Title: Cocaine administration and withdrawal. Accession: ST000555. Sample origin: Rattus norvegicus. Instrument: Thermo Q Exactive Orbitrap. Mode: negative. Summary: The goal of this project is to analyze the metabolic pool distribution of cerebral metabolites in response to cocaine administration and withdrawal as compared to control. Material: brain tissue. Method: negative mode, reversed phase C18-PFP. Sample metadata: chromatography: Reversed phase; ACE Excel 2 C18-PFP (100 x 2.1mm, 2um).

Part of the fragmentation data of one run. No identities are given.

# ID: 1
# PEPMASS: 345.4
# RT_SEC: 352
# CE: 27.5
m/z, rel. int.
313.3, 100
314.4, 22
331.3, 5
$$$$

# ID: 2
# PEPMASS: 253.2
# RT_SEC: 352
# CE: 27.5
m/z, rel. int.
110.9, 1
209.1, 1
220.1, 1
235.3, 19
236.2, 3
253.2, 100
$$$$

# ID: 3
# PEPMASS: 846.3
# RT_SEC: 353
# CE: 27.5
m/z, rel. int.
445.2, 5
697.6, 18
698.9, 13
699.6, 26
713.6, 8
714.6, 6
723.5, 8
725.0, 10
725.6, 100
726.5, 23
769.5, 20
782.4, 7
784.7, 59
793.9, 5
794.6, 74
795.6, 33
796.6, 6
$$$$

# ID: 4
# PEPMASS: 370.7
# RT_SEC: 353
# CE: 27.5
m/z, rel. int.
227.3, 12
243.4, 4
253.2, 15
254.5, 4
255.1, 13
272.4, 10
297.3, 11
298.3, 5
309.2, 15
310.3, 11
311.2, 31
312.2, 100
313.3, 33
323.6, 13
325.0, 23
326.2, 81
327.3, 23
336.3, 11
337.3, 13
339.2, 14
341.2, 20
343.1, 5
350.4, 9
351.2, 32
352.2, 63
353.2, 66
354.2, 91
355.1, 19
$$$$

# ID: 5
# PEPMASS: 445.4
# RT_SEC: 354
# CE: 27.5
m/z, rel. int.
191.0, 9
295.2, 5
313.3, 100
314.4, 19
331.3, 3
415.3, 33
416.4, 11
427.3, 11
428.3, 4
$$$$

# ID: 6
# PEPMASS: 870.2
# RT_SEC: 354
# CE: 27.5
m/z, rel. int.
723.5, 34
749.5, 46
750.5, 13
793.4, 6
807.8, 12
808.5, 100
$$$$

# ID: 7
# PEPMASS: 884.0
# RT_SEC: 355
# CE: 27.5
m/z, rel. int.
282.1, 12
418.4, 12
446.2, 12
536.3, 12
577.7, 18
579.4, 78
587.1, 29
680.7, 11
702.5, 41
703.7, 22
717.7, 14
721.3, 14
722.4, 14
735.1, 41
736.1, 17
752.3, 14
761.4, 19
762.3, 19
775.8, 15
804.1, 13
806.3, 20
807.3, 15
808.7, 13
813.3, 15
820.4, 100
821.6, 42
836.4, 16
852.1, 12
$$$$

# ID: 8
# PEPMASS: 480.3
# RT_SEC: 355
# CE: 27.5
m/z, rel. int.
409.3, 100
423.3, 8
424.3, 56
$$$$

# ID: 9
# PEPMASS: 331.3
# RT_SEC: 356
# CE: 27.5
m/z, rel. int.
313.2, 100
314.3, 24
331.3, 4
$$$$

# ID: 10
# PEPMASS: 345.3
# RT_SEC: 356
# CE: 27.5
m/z, rel. int.
313.3, 100
314.3, 21
331.3, 5
$$$$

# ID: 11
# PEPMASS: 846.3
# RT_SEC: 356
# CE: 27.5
m/z, rel. int.
567.3, 4
697.6, 8
699.5, 5
713.6, 4
714.5, 4
725.4, 23
784.4, 15
794.5, 100
795.5, 45
796.6, 5
$$$$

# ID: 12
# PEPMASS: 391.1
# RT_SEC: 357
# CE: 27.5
m/z, rel. int.
299.2, 100
317.2, 42
$$$$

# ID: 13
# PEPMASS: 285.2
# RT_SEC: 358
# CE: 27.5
m/z, rel. int.
83.0, 3
109.1, 4
123.0, 6
149.2, 3
159.0, 9
161.1, 6
173.4, 5
174.0, 77
175.1, 4
189.1, 9
201.2, 14
205.2, 4
257.3, 4
265.3, 10
267.2, 100
268.2, 17
$$$$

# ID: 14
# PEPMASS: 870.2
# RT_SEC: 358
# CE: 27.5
m/z, rel. int.
508.4, 3
723.5, 34
749.5, 49
750.4, 12
793.3, 9
807.9, 17
808.6, 100
$$$$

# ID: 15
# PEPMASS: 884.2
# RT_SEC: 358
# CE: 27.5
m/z, rel. int.
283.2, 14
305.2, 8
361.2, 10
419.2, 16
553.2, 8
554.3, 18
579.3, 11
580.7, 15
581.5, 20
586.5, 9
598.4, 13
599.3, 12
603.6, 9
702.6, 14
733.5, 12
735.5, 33
736.4, 10
749.5, 35
761.2, 7
761.9, 7
795.3, 8
806.3, 11
808.4, 84
810.0, 9
820.5, 100
821.5, 19
822.6, 21
840.1, 10
$$$$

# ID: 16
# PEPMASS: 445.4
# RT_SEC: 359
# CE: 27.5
m/z, rel. int.
191.0, 10
295.3, 6
313.3, 100
314.3, 22
331.3, 4
415.4, 34
416.5, 11
427.4, 14
428.5, 4
$$$$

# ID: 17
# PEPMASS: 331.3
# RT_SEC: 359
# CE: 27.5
m/z, rel. int.
313.4, 100
314.4, 16
331.3, 3
$$$$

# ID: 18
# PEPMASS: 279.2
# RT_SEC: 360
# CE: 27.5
m/z, rel. int.
259.3, 4
261.1, 100
262.2, 11
279.2, 4
$$$$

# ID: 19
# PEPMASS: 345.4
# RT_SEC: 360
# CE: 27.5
m/z, rel. int.
313.3, 100
314.3, 15
331.3, 3
$$$$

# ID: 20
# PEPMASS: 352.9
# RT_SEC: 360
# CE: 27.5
m/z, rel. int.
159.6, 4
182.9, 7
204.6, 6
222.9, 4
234.2, 7
241.3, 8
246.7, 5
261.1, 6
279.2, 16
288.4, 4
289.3, 4
295.3, 5
307.2, 9
309.1, 11
309.9, 8
310.7, 14
320.4, 23
321.3, 7
323.2, 3
324.4, 21
325.4, 29
334.2, 16
335.1, 16
336.2, 77
337.2, 100
338.2, 21
339.4, 5
347.3, 18
$$$$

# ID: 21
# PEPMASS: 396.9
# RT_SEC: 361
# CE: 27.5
m/z, rel. int.
127.0, 6
254.2, 4
262.0, 5
277.0, 6
279.2, 12
287.2, 6
304.2, 4
323.1, 4
331.3, 4
332.1, 7
335.2, 8
341.5, 8
342.2, 4
351.3, 9
352.2, 6
352.8, 5
353.4, 8
364.3, 4
366.3, 10
367.3, 11
369.2, 52
370.2, 6
377.6, 20
378.5, 10
379.2, 7
381.3, 11
395.4, 100
397.1, 7
$$$$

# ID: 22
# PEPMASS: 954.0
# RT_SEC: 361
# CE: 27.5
m/z, rel. int.
281.3, 15
487.2, 21
494.0, 20
507.5, 12
743.4, 14
769.4, 13
795.6, 13
796.4, 10
805.6, 16
806.6, 26
821.4, 14
831.5, 23
837.2, 12
850.8, 11
865.0, 88
865.7, 100
866.9, 10
868.6, 13
872.3, 20
877.0, 13
891.2, 9
909.9, 13
921.4, 15
923.9, 50
926.5, 9
935.7, 20
942.3, 9
943.3, 24
$$$$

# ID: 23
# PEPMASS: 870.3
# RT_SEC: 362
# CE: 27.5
m/z, rel. int.
723.5, 32
749.5, 44
750.5, 12
793.5, 7
808.4, 100
$$$$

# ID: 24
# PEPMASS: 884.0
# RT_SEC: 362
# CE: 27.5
m/z, rel. int.
284.2, 6
306.1, 8
391.0, 5
419.2, 14
437.2, 6
555.2, 6
579.4, 15
581.4, 14
585.3, 12
586.8, 8
599.5, 6
658.8, 6
670.5, 5
702.7, 9
723.3, 8
735.4, 34
736.5, 7
749.4, 5
761.6, 14
763.4, 5
794.4, 6
806.6, 12
808.5, 27
819.0, 11
820.4, 100
821.3, 13
822.4, 9
826.3, 8
$$$$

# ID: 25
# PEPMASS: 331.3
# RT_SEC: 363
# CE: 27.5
m/z, rel. int.
313.3, 100
314.3, 19
331.3, 4
$$$$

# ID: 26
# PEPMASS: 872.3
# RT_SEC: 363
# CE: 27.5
m/z, rel. int.
723.4, 34
724.5, 16
749.4, 41
750.4, 28
751.5, 6
793.4, 6
794.5, 4
808.5, 100
809.5, 44
$$$$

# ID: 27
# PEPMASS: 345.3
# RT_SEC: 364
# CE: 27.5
m/z, rel. int.
313.3, 100
314.3, 14
331.3, 3
$$$$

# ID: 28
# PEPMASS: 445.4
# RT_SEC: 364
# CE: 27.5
m/z, rel. int.
191.0, 11
295.3, 4
313.3, 100
314.3, 21
331.3, 3
415.4, 34
416.3, 12
427.3, 12
428.3, 4
$$$$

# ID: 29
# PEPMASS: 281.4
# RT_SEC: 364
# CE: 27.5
m/z, rel. int.
94.9, 7
96.9, 7
149.0, 7
197.5, 3
224.1, 4
226.0, 4
232.9, 5
236.9, 24
237.8, 4
244.3, 8
248.0, 16
249.0, 10
251.0, 13
253.2, 4
254.1, 3
259.2, 3
260.4, 4
262.1, 100
263.3, 87
264.3, 20
266.2, 5
281.3, 97
$$$$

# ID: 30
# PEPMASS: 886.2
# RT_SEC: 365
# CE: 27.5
m/z, rel. int.
723.4, 17
724.5, 4
749.5, 20
750.5, 12
807.9, 23
808.5, 100
809.5, 31
$$$$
